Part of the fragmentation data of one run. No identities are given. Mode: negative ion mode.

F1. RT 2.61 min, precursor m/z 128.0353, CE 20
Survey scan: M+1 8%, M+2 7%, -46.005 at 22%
{"peakList": [[128.0353,100],[99.9942,7]]}

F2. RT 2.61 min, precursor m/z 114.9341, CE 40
{"peakList": [[114.9341,100],[97.9311,20],[99.9259,11],[84.9386,9],[86.9544,5],[51.0126,3],[97.9074,3],[91.9522,2]]}

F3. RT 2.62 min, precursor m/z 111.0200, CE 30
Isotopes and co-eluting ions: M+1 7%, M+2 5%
{"peakList": [[111.0201,100],[56.9398,6]]}

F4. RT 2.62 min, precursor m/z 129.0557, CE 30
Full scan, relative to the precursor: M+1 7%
{"peakList": [[129.0558,100],[60.0063,32],[69.9060,32]]}

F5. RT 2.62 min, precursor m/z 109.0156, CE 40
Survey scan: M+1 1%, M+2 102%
{"peakList": [[109.0155,100],[68.0508,5],[91.5290,5]]}

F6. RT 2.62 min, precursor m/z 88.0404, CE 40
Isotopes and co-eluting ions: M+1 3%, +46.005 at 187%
{"peakList": [[88.0403,100]]}

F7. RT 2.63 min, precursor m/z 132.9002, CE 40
{"peakList": [[132.9003,100],[115.9210,5]]}

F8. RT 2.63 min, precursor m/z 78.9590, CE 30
{"peakList": [[78.9592,100],[54.4393,22],[53.4259,17],[52.6833,16],[54.2322,16],[57.8079,16],[60.6026,15]]}

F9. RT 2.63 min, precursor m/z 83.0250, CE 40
{"peakList": [[83.0251,100],[63.0464,7],[66.0609,7]]}

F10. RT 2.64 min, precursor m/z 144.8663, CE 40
{"peakList": [[144.8666,100],[66.0098,35],[71.0502,13],[118.0164,11],[100.9263,10],[61.9882,8]]}

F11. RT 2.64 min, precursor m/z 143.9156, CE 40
{"peakList": [[61.9884,100],[99.9259,36],[117.0209,8],[128.8715,6],[90.0100,3],[77.8730,2],[76.0070,2]]}

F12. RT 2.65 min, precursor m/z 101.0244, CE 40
{"peakList": [[101.0246,100],[57.0348,53]]}

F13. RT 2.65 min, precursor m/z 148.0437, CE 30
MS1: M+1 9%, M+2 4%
{"peakList": [[148.0444,100],[100.0407,29],[62.9855,17]]}

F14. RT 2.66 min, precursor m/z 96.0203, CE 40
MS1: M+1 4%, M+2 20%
{"peakList": [[96.0204,100],[72.2638,2],[75.1731,2]]}

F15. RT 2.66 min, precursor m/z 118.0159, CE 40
{"peakList": [[118.0158,100],[100.9260,62],[90.0098,32],[66.0097,8],[59.8943,5]]}

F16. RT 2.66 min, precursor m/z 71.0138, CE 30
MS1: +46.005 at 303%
{"peakList": [[71.0142,100]]}

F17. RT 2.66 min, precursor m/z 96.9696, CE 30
{"peakList": [[78.9591,100],[96.9698,59],[71.0720,18]]}

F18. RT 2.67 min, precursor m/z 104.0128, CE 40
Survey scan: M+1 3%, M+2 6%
{"peakList": [[104.0129,100],[55.0230,4],[61.2687,4],[91.3664,4]]}

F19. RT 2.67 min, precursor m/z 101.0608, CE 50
{"peakList": [[100.9336,100],[101.0609,54],[99.9259,27],[100.9461,20]]}

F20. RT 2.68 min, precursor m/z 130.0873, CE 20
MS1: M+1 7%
{"peakList": [[130.0874,100],[130.0615,1],[130.1274,1],[130.1127,1],[130.0545,1]]}

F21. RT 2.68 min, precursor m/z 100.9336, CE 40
{"peakList": [[100.9336,100],[83.9309,2],[55.0190,2],[71.8755,1]]}

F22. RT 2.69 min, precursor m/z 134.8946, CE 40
{"peakList": [[134.8948,100],[99.9258,5],[66.0098,3],[93.0207,2],[108.0317,2]]}

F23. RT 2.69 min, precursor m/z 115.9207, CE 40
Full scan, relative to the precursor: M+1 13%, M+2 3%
{"peakList": [[115.9208,100],[99.9258,29],[104.0369,1],[59.0489,1]]}

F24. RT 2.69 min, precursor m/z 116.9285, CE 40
{"peakList": [[100.9259,100],[90.0099,49],[74.0246,10],[101.9240,9],[66.0098,9]]}

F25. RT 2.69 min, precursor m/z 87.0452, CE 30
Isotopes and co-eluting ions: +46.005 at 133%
{"peakList": [[87.0456,100],[67.0900,50]]}

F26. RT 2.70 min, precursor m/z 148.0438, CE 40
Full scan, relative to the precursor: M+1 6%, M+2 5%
{"peakList": [[63.9929,100],[61.9884,87],[59.0138,86],[66.0098,72],[94.0289,64],[93.0209,53],[104.9313,46],[112.0429,39]]}

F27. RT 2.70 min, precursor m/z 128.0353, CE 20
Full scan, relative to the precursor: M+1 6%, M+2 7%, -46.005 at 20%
{"peakList": [[128.0353,100],[127.8721,7],[128.0716,2],[127.8980,2]]}

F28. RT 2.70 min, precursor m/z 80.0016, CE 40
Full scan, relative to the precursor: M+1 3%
{"peakList": [[80.0016,100],[53.8138,2]]}

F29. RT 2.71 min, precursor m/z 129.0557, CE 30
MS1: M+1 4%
{"peakList": [[129.0561,100],[85.0296,29],[110.0302,25]]}

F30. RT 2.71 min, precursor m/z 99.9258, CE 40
{"peakList": [[99.9259,100],[100.0404,5]]}

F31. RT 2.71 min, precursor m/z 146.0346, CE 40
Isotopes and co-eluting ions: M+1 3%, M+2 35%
{"peakList": [[61.9884,100],[66.0098,85],[146.0359,79],[119.0237,33],[118.0163,21],[92.0131,11],[93.0209,7],[119.0150,6]]}

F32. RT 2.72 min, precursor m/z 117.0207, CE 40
{"peakList": [[99.9259,100],[117.0208,23]]}

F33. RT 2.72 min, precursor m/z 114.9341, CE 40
{"peakList": [[114.9343,100],[97.9316,21],[99.9259,18],[84.9389,10],[71.0502,3],[86.9541,3],[84.0716,2],[80.0855,2],[59.9277,2]]}

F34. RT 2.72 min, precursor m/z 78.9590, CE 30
{"peakList": [[78.9588,100],[75.0545,24]]}

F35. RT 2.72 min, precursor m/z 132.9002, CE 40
{"peakList": [[132.9003,100],[115.9206,19],[100.9338,10],[66.0100,4],[87.9348,3]]}

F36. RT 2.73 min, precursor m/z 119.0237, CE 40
{"peakList": [[66.0097,100],[76.9701,82],[101.9238,39],[94.9807,28],[93.0211,25],[61.9884,23],[92.0131,22],[60.9754,12],[101.0070,9],[65.0146,9]]}

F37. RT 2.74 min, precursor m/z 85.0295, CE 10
{"peakList": [[85.0295,100],[56.8938,21]]}

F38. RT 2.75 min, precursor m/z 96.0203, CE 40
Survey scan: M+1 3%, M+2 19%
{"peakList": [[96.0203,100],[65.3289,3],[51.5103,3],[53.3962,2],[74.4992,2],[60.0883,2],[59.0266,2]]}

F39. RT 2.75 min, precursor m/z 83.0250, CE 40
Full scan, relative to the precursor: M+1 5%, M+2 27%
{"peakList": [[83.0252,100],[66.1613,6],[62.3945,6],[59.7020,6],[58.2617,5],[78.6684,5]]}

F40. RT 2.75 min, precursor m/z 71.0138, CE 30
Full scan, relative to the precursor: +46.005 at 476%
{"peakList": [[71.0141,100]]}

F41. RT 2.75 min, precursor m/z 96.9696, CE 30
{"peakList": [[78.9589,100],[96.9697,71]]}

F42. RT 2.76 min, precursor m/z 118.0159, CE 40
{"peakList": [[118.0159,100],[100.9259,55],[90.0098,30],[66.0097,8]]}

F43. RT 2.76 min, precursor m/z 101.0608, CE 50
{"peakList": [[101.0608,100],[88.0509,8]]}

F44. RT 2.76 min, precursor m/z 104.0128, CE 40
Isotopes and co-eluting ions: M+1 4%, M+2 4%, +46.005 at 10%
{"peakList": [[104.0128,100],[51.1365,8],[50.7613,6],[66.3180,5]]}

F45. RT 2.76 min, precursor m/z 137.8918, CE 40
{"peakList": [[137.8918,100],[100.9264,5],[120.9843,5]]}

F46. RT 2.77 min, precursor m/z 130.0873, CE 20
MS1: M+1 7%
{"peakList": [[130.0873,100],[88.0404,6]]}

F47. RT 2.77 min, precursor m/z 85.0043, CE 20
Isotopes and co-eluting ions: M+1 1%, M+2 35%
{"peakList": [[84.5642,100]]}

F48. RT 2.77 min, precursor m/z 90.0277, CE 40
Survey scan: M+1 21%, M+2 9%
{"peakList": [[90.0279,100],[72.0174,2]]}

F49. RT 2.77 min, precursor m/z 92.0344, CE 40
{"peakList": [[92.0344,100],[65.0146,3],[74.0239,3],[66.0098,2]]}

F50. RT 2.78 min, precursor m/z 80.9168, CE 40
{"peakList": [[80.9169,100],[68.2960,1]]}

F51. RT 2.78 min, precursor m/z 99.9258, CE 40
{"peakList": [[99.9256,100],[63.5899,33]]}

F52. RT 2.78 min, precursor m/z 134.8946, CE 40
{"peakList": [[134.8948,100],[99.9259,5],[66.0098,4],[108.0318,3],[93.0206,2],[115.0209,1]]}

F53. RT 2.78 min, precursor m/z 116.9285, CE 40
{"peakList": [[100.9259,100],[90.0097,69],[66.0097,21],[64.0068,9]]}

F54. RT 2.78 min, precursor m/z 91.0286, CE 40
{"peakList": [[91.0286,100],[90.9333,8],[90.9235,6],[91.0501,3],[90.0098,2]]}

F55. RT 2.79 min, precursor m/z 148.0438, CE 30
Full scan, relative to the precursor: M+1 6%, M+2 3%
{"peakList": [[148.0435,100],[100.0408,25],[61.9883,16],[84.7637,13],[93.3151,12],[128.7365,12],[98.5801,12]]}

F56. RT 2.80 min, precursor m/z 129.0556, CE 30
{"peakList": [[88.0406,100],[129.0558,59]]}

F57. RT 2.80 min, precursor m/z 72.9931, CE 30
{"peakList": [[72.9931,100],[62.3996,32]]}

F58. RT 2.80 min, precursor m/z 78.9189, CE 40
{"peakList": [[78.9189,100],[79.0176,4],[78.9589,2]]}

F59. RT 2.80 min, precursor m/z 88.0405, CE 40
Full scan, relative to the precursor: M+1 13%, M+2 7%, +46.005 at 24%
{"peakList": [[88.0405,100],[71.0139,8],[59.0141,2]]}

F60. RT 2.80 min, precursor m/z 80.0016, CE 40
{"peakList": [[80.0016,100],[53.8614,2],[63.8868,2],[68.1296,2],[69.5874,2],[75.8751,2]]}

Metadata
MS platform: Thermo Orbitrap Exploris 120
Run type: pooled QC
Sample: chromatography: HILIC; Atlantis Premier BEH Z-HILIC Column (2.1 × 100 mm, 1.7 μm); material: Colon
Project: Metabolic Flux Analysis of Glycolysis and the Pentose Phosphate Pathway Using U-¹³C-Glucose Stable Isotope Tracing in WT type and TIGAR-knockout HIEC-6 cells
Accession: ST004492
